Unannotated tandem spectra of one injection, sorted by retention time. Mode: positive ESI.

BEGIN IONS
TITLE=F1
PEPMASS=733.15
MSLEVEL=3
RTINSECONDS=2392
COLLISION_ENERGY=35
453.75 5
455.35 4
499.22 16
499.87 11
519.13 5
541.90 5
548.91 21
551.56 5
557.32 5
558.31 4
563.78 18
583.80 9
605.59 28
635.91 5
644.29 7
647.05 5
660.15 5
664.26 15
668.74 19
673.00 32
676.76 4
679.00 21
679.66 17
685.72 8
687.68 9
692.54 5
696.68 6
701.75 6
702.55 7
704.63 4
710.26 7
713.00 10
714.77 5
715.69 9
722.72 100
723.56 4
END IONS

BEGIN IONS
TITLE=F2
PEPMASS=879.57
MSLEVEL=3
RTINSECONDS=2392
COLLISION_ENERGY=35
259.08 13
281.14 5
356.62 7
419.89 13
455.59 7
499.61 34
508.27 8
566.19 6
568.52 11
598.80 4
646.04 6
654.96 13
697.45 11
704.60 30
745.74 13
763.26 8
766.32 21
767.99 4
789.60 13
800.10 26
800.80 15
825.34 6
826.63 46
828.89 27
830.92 23
833.96 30
834.69 30
844.79 100
845.68 29
849.01 11
850.07 19
864.97 5
866.42 4
868.61 77
END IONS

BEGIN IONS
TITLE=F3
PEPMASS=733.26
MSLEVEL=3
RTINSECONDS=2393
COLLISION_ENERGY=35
356.02 11
468.31 13
499.33 34
500.00 12
549.24 54
563.87 48
578.22 8
590.96 9
596.50 9
598.40 10
605.77 65
624.43 28
644.65 27
648.80 30
657.23 11
661.29 19
664.30 18
668.93 43
673.04 32
675.32 21
677.94 10
679.14 77
682.59 15
692.34 26
694.07 23
695.41 10
697.74 16
710.50 21
711.28 10
713.19 13
714.56 11
718.55 12
722.44 99
723.05 100
723.88 20
725.18 11
END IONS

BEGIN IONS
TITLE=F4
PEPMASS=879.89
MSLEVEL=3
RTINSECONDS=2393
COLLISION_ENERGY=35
342.35 20
364.90 15
423.55 47
427.35 16
450.83 17
532.38 17
568.25 28
572.83 30
595.08 24
606.33 24
679.32 36
707.67 12
719.35 34
722.77 33
733.91 29
746.31 24
785.01 48
789.67 19
793.85 19
796.12 22
797.36 16
800.29 26
808.52 32
811.66 24
814.29 14
822.19 79
830.79 82
834.40 52
835.00 12
844.81 100
845.69 58
848.56 28
850.15 16
862.24 24
864.69 53
869.27 65
END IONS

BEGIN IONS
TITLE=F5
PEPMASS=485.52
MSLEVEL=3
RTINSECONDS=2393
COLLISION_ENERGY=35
175.03 6
379.56 26
380.36 4
428.02 5
436.98 100
437.88 7
441.99 5
452.37 6
467.67 13
476.55 43
END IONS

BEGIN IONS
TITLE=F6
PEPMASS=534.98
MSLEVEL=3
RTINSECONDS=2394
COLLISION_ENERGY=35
196.99 9
436.89 17
437.87 4
477.28 3
485.39 100
486.11 28
516.87 4
518.42 3
526.05 14
END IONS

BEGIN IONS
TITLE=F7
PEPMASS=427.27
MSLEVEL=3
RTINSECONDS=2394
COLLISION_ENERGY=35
125.83 5
151.18 4
183.20 22
195.00 14
211.14 27
215.18 9
268.14 9
298.75 6
308.19 100
312.27 60
326.39 36
330.27 90
365.42 64
383.26 4
391.39 7
409.35 92
END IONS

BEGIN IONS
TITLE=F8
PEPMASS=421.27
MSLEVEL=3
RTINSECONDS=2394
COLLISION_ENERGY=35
308.06 35
352.07 3
393.27 100
END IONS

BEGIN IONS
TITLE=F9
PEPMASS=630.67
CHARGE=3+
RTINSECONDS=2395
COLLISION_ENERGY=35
574.14 100
860.67 43
END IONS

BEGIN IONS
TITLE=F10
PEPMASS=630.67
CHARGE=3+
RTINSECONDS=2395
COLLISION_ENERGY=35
574.28 100
860.75 48
861.67 4
END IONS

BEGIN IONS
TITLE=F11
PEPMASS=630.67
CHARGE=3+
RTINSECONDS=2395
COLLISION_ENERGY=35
574.30 100
860.75 39
861.63 8
1886.28 4
END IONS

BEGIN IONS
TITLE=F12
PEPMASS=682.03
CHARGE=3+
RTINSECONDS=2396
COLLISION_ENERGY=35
436.99 5
485.53 100
535.39 3
644.03 11
732.46 8
844.63 4
845.42 3
851.19 6
852.11 4
872.53 8
960.34 3
969.64 18
970.66 8
976.51 3
1058.45 3
1075.57 25
1076.57 10
1927.20 4
1933.43 4
1966.76 3
1990.36 6
1993.42 16
1996.82 3
END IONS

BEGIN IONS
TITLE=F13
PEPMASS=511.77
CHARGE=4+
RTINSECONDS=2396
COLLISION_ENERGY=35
323.97 10
357.00 3
474.88 7
485.48 100
486.45 4
488.72 7
534.99 27
538.42 26
567.96 5
664.96 3
930.32 3
947.40 7
976.50 3
1987.37 10
1991.67 7
1998.42 9
END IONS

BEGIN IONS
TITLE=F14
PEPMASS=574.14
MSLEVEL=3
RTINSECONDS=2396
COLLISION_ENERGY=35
217.29 20
227.17 3
227.97 3
245.11 33
308.10 3
326.14 5
425.28 5
453.10 4
458.80 4
471.36 7
492.88 20
495.76 8
502.38 4
515.09 7
516.58 5
518.47 3
523.52 16
529.79 56
533.33 58
539.02 100
539.68 13
542.70 6
553.90 5
559.39 14
564.97 16
END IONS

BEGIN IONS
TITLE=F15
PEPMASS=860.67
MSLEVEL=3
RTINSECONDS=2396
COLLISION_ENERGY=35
326.39 6
463.96 4
621.00 5
628.20 3
629.92 10
677.92 6
686.01 82
686.76 10
689.38 9
703.10 5
729.29 4
729.95 11
738.53 90
739.37 6
751.41 11
752.01 13
753.74 3
759.25 5
760.05 6
794.08 5
799.52 11
808.09 100
809.16 4
812.03 9
818.27 8
829.47 8
830.11 3
841.35 3
842.54 4
851.83 11
END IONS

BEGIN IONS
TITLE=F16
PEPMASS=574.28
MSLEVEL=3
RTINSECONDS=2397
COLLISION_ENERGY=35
200.91 4
217.05 24
227.13 3
245.13 51
326.09 5
359.15 5
391.97 4
425.34 4
426.42 3
435.98 5
446.15 5
446.77 3
453.11 5
457.63 11
458.77 9
467.23 4
471.24 6
487.19 6
489.94 5
493.27 4
501.37 8
517.93 7
523.50 10
524.10 9
527.16 13
529.93 59
531.07 6
533.30 55
534.03 7
539.17 100
539.85 11
542.13 5
552.42 9
556.56 10
561.03 4
564.71 4
END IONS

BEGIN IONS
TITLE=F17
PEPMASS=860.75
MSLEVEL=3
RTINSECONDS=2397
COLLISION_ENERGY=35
326.21 4
357.52 7
411.44 6
570.42 7
618.23 5
629.87 16
672.46 5
677.51 4
686.32 73
687.36 6
689.56 12
690.57 10
694.63 5
700.49 10
703.47 7
717.50 7
718.47 5
729.68 6
730.48 5
738.70 100
739.53 8
743.64 7
751.52 26
759.99 9
774.36 7
785.69 4
794.35 4
799.85 25
800.94 5
808.09 78
809.03 6
812.73 4
818.78 7
842.85 14
843.46 4
851.69 16
END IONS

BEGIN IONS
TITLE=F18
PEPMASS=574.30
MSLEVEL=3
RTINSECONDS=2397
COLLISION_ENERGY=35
217.13 48
244.33 10
245.18 58
246.17 11
326.10 10
349.26 5
367.98 8
374.90 8
388.54 4
425.25 11
441.47 11
448.62 13
450.31 6
452.41 9
471.33 17
473.10 4
485.60 6
497.25 5
510.52 6
515.06 9
523.53 15
524.14 20
525.28 5
527.36 19
530.01 77
533.27 56
533.90 24
536.12 7
539.05 100
539.70 40
542.74 8
553.36 10
559.00 4
562.48 6
565.19 5
565.83 4
END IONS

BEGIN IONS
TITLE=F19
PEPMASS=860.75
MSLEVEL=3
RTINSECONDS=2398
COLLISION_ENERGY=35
326.18 5
425.32 4
471.14 5
473.37 5
629.81 11
677.51 11
678.39 6
686.23 35
688.79 5
717.43 8
718.49 4
720.91 4
729.58 10
730.36 6
738.70 79
739.60 10
750.70 4
751.67 32
752.45 8
759.87 4
799.34 8
799.95 9
801.26 3
808.27 100
811.94 5
817.71 7
818.67 7
829.68 12
841.67 5
851.55 4
END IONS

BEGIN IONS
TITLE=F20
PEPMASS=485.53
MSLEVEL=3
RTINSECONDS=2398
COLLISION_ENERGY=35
175.05 10
226.33 11
323.39 6
352.80 4
379.70 26
380.54 14
388.69 10
419.58 19
437.03 100
437.82 24
450.87 5
452.33 4
455.51 14
467.53 9
476.84 26
477.93 5
END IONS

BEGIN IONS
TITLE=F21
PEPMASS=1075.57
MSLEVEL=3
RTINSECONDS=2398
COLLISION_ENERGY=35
344.13 6
436.59 9
488.43 17
536.72 10
635.10 8
635.72 8
686.26 11
704.29 12
714.39 27
730.58 26
732.58 100
782.56 9
813.40 51
815.01 17
827.12 4
828.94 13
829.67 7
838.75 3
846.49 61
847.41 14
883.60 6
910.49 14
943.59 3
944.35 8
946.73 6
960.88 25
961.75 3
970.85 34
971.59 8
994.23 6
1012.52 7
1030.36 15
1041.58 8
1047.67 7
1057.40 77
1058.76 25
END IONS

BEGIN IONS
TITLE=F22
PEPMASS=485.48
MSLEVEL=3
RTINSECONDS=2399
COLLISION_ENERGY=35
175.09 3
362.44 6
379.14 5
379.85 24
419.71 5
428.27 5
436.97 100
437.95 4
452.34 6
455.19 4
467.54 8
476.56 32
END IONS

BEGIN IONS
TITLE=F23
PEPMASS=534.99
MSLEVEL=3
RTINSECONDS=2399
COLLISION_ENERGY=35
303.15 5
428.30 8
436.79 74
485.36 100
485.99 21
510.96 11
519.61 3
526.39 41
END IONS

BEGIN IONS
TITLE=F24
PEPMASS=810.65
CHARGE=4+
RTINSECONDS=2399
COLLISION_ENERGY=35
553.11 5
728.24 7
730.56 12
774.27 18
778.67 91
779.84 20
782.50 7
787.10 23
791.43 55
792.77 13
797.59 100
799.32 5
841.07 31
842.55 6
884.88 58
886.03 5
921.89 5
927.85 81
929.04 8
931.28 8
958.48 8
964.61 14
970.54 70
1008.87 25
1032.02 5
1037.26 5
1037.88 16
1937.75 6
1940.97 5
1950.03 6
1951.37 28
1952.43 5
1969.18 7
1982.87 5
1997.21 18
1999.60 9
END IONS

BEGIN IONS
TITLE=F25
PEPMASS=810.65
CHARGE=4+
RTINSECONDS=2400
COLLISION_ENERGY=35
621.30 6
728.26 8
730.57 10
769.22 10
774.33 26
778.74 100
779.65 25
782.88 6
787.10 31
791.53 52
797.65 88
801.77 6
841.20 26
884.49 20
885.16 41
927.87 84
928.77 7
964.83 6
970.71 59
1002.56 6
1003.37 6
1008.87 26
1032.09 8
1038.00 18
1095.45 6
1919.77 7
1936.25 10
1941.87 10
1942.52 13
1952.05 8
1966.95 42
1970.38 15
1980.09 7
1981.23 6
1988.57 24
1997.87 30
END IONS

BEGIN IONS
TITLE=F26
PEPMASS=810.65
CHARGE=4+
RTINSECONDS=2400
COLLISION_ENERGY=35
730.75 11
774.34 39
778.59 74
779.28 81
780.27 15
782.68 8
787.04 17
791.64 71
793.22 14
797.16 12
797.80 99
801.98 17
840.78 8
841.51 20
885.02 100
922.34 7
927.82 56
928.50 35
964.77 10
970.52 48
971.24 28
1003.18 10
1008.87 21
1009.76 7
1037.92 29
1096.02 9
1922.60 11
1924.95 38
1931.22 10
1955.83 7
1972.88 12
1974.11 9
1982.56 29
1994.94 11
1996.34 8
1997.75 11
END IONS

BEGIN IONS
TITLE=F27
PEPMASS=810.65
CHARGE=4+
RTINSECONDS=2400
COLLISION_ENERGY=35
728.09 8
730.65 17
773.59 7
774.21 14
778.58 98
779.64 22
786.90 28
791.37 69
792.25 7
793.23 11
797.47 100
798.77 7
841.08 29
884.69 74
886.24 6
927.65 84
928.67 6
931.15 10
964.71 14
970.34 75
1002.70 6
1008.63 22
1037.61 21
1868.57 26
1898.81 9
1949.61 8
1958.17 28
1963.17 9
1964.82 30
1970.84 56
1974.31 33
1977.37 11
1981.87 13
1985.25 11
1989.57 36
1998.06 15
END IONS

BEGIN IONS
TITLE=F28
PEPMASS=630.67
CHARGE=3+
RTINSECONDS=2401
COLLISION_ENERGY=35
407.46 9
538.02 10
574.16 100
601.81 4
718.13 7
813.49 8
814.55 5
860.66 47
957.39 4
1874.91 8
END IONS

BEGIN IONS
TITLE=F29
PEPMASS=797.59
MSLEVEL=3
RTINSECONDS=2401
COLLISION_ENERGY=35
459.97 5
594.23 8
615.62 5
637.27 6
665.97 4
668.50 15
676.79 4
696.06 4
704.58 3
707.66 14
724.18 7
730.50 8
738.21 7
739.18 7
765.36 11
774.08 14
776.31 6
779.89 5
782.70 100
783.82 5
787.34 26
788.19 8
END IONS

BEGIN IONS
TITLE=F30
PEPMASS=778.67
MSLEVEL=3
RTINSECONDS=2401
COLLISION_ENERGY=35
373.14 5
425.19 11
442.60 9
459.97 3
504.30 3
516.04 16
593.27 20
627.45 6
661.82 3
662.82 12
720.39 4
723.67 100
728.20 89
730.50 27
735.57 11
758.54 16
759.45 12
765.44 31
END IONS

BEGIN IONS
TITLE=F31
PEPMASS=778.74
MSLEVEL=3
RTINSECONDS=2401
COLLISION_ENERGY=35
330.98 15
373.50 8
387.39 18
443.11 13
476.08 12
515.74 9
539.23 9
555.11 7
556.23 29
573.11 18
621.25 20
627.49 10
628.92 14
663.21 32
669.39 6
711.79 43
713.23 8
720.98 8
723.56 100
724.28 11
724.92 22
726.46 8
728.33 90
730.73 32
731.35 38
735.81 11
740.94 13
746.36 8
750.08 7
752.44 43
758.51 7
765.70 19
766.65 43
767.86 22
769.71 22
771.76 10
END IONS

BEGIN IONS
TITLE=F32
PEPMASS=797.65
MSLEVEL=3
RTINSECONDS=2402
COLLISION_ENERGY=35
240.97 7
295.24 5
295.93 34
318.31 5
346.10 9
364.30 8
382.33 5
407.36 10
424.29 12
466.04 8
490.25 15
518.31 22
519.86 16
535.23 8
547.25 26
559.33 25
616.74 5
621.75 34
649.28 12
666.40 9
668.66 6
684.82 11
705.73 12
713.76 5
730.86 27
736.72 7
738.22 24
770.09 42
774.62 42
778.70 23
779.72 100
780.49 41
782.53 64
784.52 19
786.86 42
787.51 20
END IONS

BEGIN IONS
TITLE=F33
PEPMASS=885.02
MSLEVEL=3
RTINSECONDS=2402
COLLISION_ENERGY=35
310.76 17
447.52 44
631.39 7
649.49 16
650.46 6
660.48 12
710.72 9
720.57 7
747.37 23
773.35 14
774.07 49
779.80 71
781.29 7
801.51 14
804.06 30
810.12 26
811.84 36
817.72 94
836.95 16
841.10 100
842.00 27
845.65 26
847.57 57
859.36 24
863.09 32
872.90 72
END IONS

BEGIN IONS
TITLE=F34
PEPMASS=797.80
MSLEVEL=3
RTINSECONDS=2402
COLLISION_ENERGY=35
407.16 6
471.94 8
505.37 5
518.10 5
528.06 3
530.47 4
535.15 9
536.12 5
592.19 5
615.39 5
621.46 5
639.34 6
643.11 5
666.20 4
669.56 8
672.07 8
679.39 6
685.52 4
696.04 4
713.81 4
720.17 3
728.84 5
731.25 19
734.27 7
739.33 4
754.77 7
756.34 3
765.45 17
774.33 15
775.64 29
776.29 3
779.04 3
779.87 18
782.76 47
783.70 4
786.99 100
END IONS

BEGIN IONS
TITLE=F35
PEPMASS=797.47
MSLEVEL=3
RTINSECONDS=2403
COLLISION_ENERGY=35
261.26 4
296.25 9
319.07 4
408.25 4
536.27 10
548.13 3
548.99 6
591.29 7
607.09 12
615.58 8
618.94 4
624.35 10
654.89 8
666.24 5
667.38 4
678.39 6
723.48 17
737.22 7
738.10 19
755.49 6
766.17 3
768.73 27
770.79 11
771.50 7
773.96 40
778.13 26
779.61 36
782.46 100
784.20 4
786.92 47
END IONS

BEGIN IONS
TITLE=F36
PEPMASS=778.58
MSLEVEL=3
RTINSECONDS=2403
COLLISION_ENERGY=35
258.13 8
313.12 7
372.34 5
397.16 8
430.60 8
442.38 14
470.21 14
496.31 9
498.14 8
504.11 10
514.14 4
534.36 31
556.26 33
573.12 5
599.25 34
602.82 22
611.45 10
661.19 19
662.34 4
716.01 5
719.42 33
723.69 100
726.73 17
728.05 80
728.75 8
730.61 51
755.23 21
757.11 16
757.75 10
759.53 24
END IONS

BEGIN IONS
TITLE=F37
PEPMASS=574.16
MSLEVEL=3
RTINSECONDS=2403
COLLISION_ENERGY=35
217.18 23
245.09 27
286.33 4
326.19 3
400.56 15
443.30 5
470.41 4
473.44 4
505.21 10
518.02 4
523.70 10
529.81 26
533.20 100
539.14 73
542.48 5
558.86 16
561.49 4
END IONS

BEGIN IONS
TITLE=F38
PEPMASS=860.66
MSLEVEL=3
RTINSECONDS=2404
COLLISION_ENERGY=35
326.24 5
469.60 3
570.26 15
629.48 4
677.12 4
678.57 9
686.17 32
690.03 3
707.62 3
717.52 15
718.53 5
737.68 3
738.37 16
739.05 9
751.65 10
798.94 11
803.41 5
808.21 100
812.53 11
818.63 9
842.53 11
END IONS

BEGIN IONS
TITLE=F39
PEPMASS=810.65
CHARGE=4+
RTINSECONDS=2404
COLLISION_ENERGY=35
730.81 12
774.32 15
778.69 82
779.85 18
787.00 17
791.46 70
792.30 9
797.50 100
841.11 30
884.75 56
927.82 89
964.61 9
970.62 41
1002.80 8
1008.57 9
1009.25 10
1037.68 16
1038.34 8
1095.41 7
1851.68 16
1892.10 11
1921.68 6
1943.33 15
1950.05 37
1958.78 18
1963.68 6
1965.61 48
1970.65 10
1978.87 8
1981.29 12
1982.76 11
1984.32 70
1987.90 16
1991.61 60
1993.01 12
1995.22 9
END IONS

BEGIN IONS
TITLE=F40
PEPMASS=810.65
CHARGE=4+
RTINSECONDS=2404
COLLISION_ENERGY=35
723.70 6
730.66 6
757.18 7
774.28 24
778.20 8
778.81 100
780.11 12
786.97 31
791.61 75
793.21 7
797.01 8
797.66 95
801.90 8
841.38 22
884.83 63
885.93 12
927.95 81
964.66 20
965.43 6
970.60 59
1003.67 8
1009.12 28
1038.02 21
1896.82 7
1935.68 9
1956.11 12
1961.13 40
1963.09 27
1964.44 10
1972.27 12
1986.08 12
1987.94 42
1992.97 35
1993.96 7
1996.69 13
1999.94 8
END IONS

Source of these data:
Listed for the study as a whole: food metagenome, blank sample
MS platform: LTQ-FT (Thermo Fisher Scientific)
Sample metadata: organism: food metagenome; food: Pork hum
Study: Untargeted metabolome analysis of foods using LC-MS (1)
